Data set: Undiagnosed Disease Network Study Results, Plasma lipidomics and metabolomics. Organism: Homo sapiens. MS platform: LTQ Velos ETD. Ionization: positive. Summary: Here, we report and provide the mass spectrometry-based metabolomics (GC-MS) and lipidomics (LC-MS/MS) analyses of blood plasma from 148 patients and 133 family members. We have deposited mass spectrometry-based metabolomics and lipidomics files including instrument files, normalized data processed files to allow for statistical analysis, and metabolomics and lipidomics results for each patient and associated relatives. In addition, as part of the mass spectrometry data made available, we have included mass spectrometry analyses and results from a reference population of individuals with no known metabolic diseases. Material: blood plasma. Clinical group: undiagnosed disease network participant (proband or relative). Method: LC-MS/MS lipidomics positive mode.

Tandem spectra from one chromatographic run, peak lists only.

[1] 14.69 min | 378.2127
97.0801 43
99.0378 67
112.9731 32
115.0853 59
123.0695 39
157.1424 42
318.1083 31
343.2379 30
360.1693 100
361.1735 82

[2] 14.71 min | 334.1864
97.0871 22
101.0542 22
113.0906 16
115.0012 19
167.1660 17
169.0538 16
171.1698 18
274.1726 20
316.2032 50
317.2427 100

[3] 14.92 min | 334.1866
97.0996 26
101.0607 30
109.1053 25
113.0763 19
115.0903 21
169.1296 28
171.1255 30
299.2152 20
316.1698 64
317.1534 100

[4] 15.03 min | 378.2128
97.1094 48
99.0697 54
111.0615 33
113.0579 43
115.0688 28
123.0785 49
141.1055 31
157.0808 42
360.2569 100
361.2148 73

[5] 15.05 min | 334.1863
97.0995 24
101.1067 30
113.1044 27
115.1152 26
157.1531 22
169.1558 20
171.1584 28
215.1866 24
316.2113 82
317.2282 100

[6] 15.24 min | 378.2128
97.0793 29
99.1237 41
113.1056 24
115.0712 51
123.0838 21
157.0833 28
248.2433 23
290.3206 21
360.2176 100
361.1906 49

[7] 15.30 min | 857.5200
282.9685 100
575.5330 36
597.5267 83
601.3612 3
615.5325 7

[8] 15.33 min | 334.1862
97.1250 35
99.0696 23
101.0090 26
109.1428 27
113.0332 25
115.0575 24
157.1104 23
171.1576 27
316.1552 76
317.1172 100

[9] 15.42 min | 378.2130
97.1310 27
99.1373 48
101.1308 27
113.1440 34
115.1089 43
123.1431 31
157.0896 36
248.0844 31
360.2240 100
361.1585 79

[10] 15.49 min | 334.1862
97.0771 28
101.0244 18
113.1000 15
149.1009 23
157.0741 16
169.1578 29
171.1003 28
215.1906 14
316.2427 94
317.2313 100

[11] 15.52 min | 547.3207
347.1727 12
417.1831 23
487.2664 20
489.2421 15
503.2735 12
511.2993 11
528.6247 34
529.4806 100
530.3849 41
538.7428 19

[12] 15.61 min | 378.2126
97.0652 18
99.0734 19
115.0786 20
141.0476 14
157.0881 15
248.2197 23
360.2974 31
361.2703 28
369.3839 15
378.2069 100

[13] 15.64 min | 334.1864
97.0886 28
99.1041 30
101.1158 27
123.1503 19
149.0883 23
157.1575 23
171.1048 29
299.2545 23
316.2574 70
317.2547 100

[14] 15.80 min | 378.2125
97.0779 44
99.0463 54
115.0658 34
141.1853 25
157.1154 39
248.1400 30
318.1522 32
343.1411 27
360.2498 100
361.1747 82

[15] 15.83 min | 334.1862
97.0598 32
99.0641 23
101.0795 41
113.1335 32
114.9260 24
157.1060 20
169.1414 29
215.2058 20
316.2254 94
317.1613 100

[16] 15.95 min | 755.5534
125.0000 3
184.0736 100
185.0772 12
570.5475 13

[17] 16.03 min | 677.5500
184.0610 100
185.0684 30
186.0544 12
658.6136 3
659.6258 14

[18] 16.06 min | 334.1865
97.1095 27
99.1241 23
113.1083 27
157.1666 14
171.0944 29
215.0945 33
274.1796 17
299.2615 18
316.2228 73
317.1869 100

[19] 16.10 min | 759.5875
184.0086 39
429.0964 32
503.1659 50
629.5134 56
671.5826 35
699.6186 50
700.5519 59
701.6201 48
741.6783 100
742.5807 33

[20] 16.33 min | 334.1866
97.0978 14
109.1203 13
113.0941 24
115.1111 17
157.0789 19
169.1513 19
171.1438 16
274.2364 21
316.2136 74
317.1425 100

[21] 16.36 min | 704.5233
184.0309 100
185.0055 16
186.0446 10
685.7035 4
686.6599 4

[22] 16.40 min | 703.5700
184.0404 100
185.0540 27
186.0456 7
684.5800 7
685.5690 11

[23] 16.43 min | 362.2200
97.0916 15
99.0148 22
101.0921 11
113.1176 13
123.1633 11
157.1305 8
231.1925 7
304.3482 8
344.2715 33
345.1946 100

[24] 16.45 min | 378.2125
98.9999 55
111.1426 35
113.1284 42
115.0707 34
123.0523 38
141.1320 35
157.0735 50
248.1093 39
360.2803 91
361.1906 100

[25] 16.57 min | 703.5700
184.0342 100
185.0428 29
186.0357 12
684.5084 5
685.5630 14

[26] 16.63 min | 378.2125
97.0635 34
99.1090 61
115.1144 72
123.1023 26
141.1847 23
157.1391 38
248.1895 31
318.2159 30
360.2433 100
361.1888 93

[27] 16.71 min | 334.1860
115.1511 37
149.0208 18
157.0387 27
167.1737 18
169.1872 26
171.1804 17
215.1884 24
299.2477 21
316.3641 84
317.2815 100

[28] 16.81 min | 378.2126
97.0618 38
99.0680 60
101.0659 49
113.0444 60
115.1043 75
123.1286 38
157.1657 56
248.1942 57
360.2486 100
361.2610 81

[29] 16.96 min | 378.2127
97.0716 35
99.1115 49
101.0368 51
115.0894 47
141.1349 32
157.1292 47
248.2102 48
343.2259 31
360.3262 92
361.1887 100

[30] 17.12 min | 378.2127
97.0749 48
111.1377 19
113.0751 40
115.0791 54
123.1187 30
157.1320 31
248.2283 24
318.2145 19
360.2698 87
361.2219 100

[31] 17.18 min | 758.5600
184.0651 100
185.0197 22
186.0473 6

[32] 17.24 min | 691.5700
125.0000 3
184.0737 100
185.0773 27
186.0780 11

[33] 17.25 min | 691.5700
184.0857 100
185.0689 30
186.0471 12
672.5567 4
673.6322 11

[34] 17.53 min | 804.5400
146.9820 32
184.0736 12
598.4920 12
599.4955 5
619.4707 16
620.4738 100
621.4769 40
744.4663 42
745.4707 21
804.5436 11

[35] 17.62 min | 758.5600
184.0831 100
185.0596 22
186.0677 6

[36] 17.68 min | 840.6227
502.3747 5
655.6187 11
657.5300 7
780.6016 5
781.5280 35
782.5869 100
804.7100 4
821.0170 4
822.8215 4
840.6343 13

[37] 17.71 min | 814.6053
133.1021 7
184.0736 100
341.3080 11
342.3104 12
502.3311 23
504.3460 6
524.3146 11
525.3164 6
629.5464 29
814.6044 7

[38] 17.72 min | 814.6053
502.4086 3
627.5662 6
628.5971 7
629.5850 46
673.6081 17
754.6203 3
755.6639 5
756.6122 100

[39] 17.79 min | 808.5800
184.0584 100
185.0625 20
186.0871 4
624.5849 4
747.6434 7
748.6068 42
749.6689 15

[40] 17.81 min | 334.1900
101.0910 45
113.0839 29
115.1247 26
157.0955 25
169.0958 33
171.1611 35
215.1903 25
274.1879 25
316.2657 84
317.1728 100

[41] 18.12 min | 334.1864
99.1091 12
115.1050 19
149.1056 12
169.1752 24
171.0753 14
204.2439 13
215.2194 24
257.2366 14
316.3042 60
317.2549 100

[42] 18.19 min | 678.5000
184.0737 9
535.4724 11
536.4759 14
537.4790 100

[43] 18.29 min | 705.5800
184.0996 100
185.0785 28
186.1002 8
686.6870 5
687.6957 11

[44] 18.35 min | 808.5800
184.0869 100
185.0618 18

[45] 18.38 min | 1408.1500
703.7537 93
704.6904 100
705.6550 19
717.6603 4
718.6899 5
886.7612 63
887.7404 86
888.7219 19

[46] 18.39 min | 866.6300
807.6724 17
808.6977 100
828.5961 33
829.7956 8
848.8088 9

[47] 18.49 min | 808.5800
184.0668 100
185.0230 17
186.0497 3

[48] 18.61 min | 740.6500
184.0771 100
185.0497 26
186.0363 8
710.8606 11
722.0897 3
722.7161 13
740.6405 6

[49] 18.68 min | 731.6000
184.0734 100
185.0769 27
186.0776 11

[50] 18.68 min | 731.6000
184.0372 100
185.0681 28
186.0692 11
713.7263 18

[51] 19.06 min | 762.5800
124.9999 4
184.0736 100
185.0773 43
186.0779 46
187.0814 11

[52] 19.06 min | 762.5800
184.1073 100
185.0738 49
186.0716 50
187.0793 13

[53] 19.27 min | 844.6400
184.1696 12
661.5825 3
784.8997 7
785.6582 33
786.7679 100
806.6519 54
807.8149 20
816.4258 3
826.7751 3

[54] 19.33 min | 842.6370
146.9816 43
184.0731 56
412.0875 6
452.8779 6
558.6557 6
637.5178 16
648.7098 7
659.5004 100
783.4927 8
791.4671 6

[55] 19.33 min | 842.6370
659.6022 12
783.5603 100
784.6415 54

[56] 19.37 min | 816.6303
184.0512 100
506.4984 4
550.3725 16
631.6377 7
675.4941 14
757.5849 6
758.6704 8
773.6404 4

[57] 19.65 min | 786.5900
184.1073 100
185.0725 20
186.0353 4

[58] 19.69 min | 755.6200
184.0735 100
185.0772 23
186.0780 10

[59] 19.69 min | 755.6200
184.0576 100
185.0627 23
186.0583 7
631.6110 11

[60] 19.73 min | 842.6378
184.0628 18
550.5762 4
657.8454 3
659.3943 5
782.6368 17
783.6303 100
784.6898 93
842.6370 17
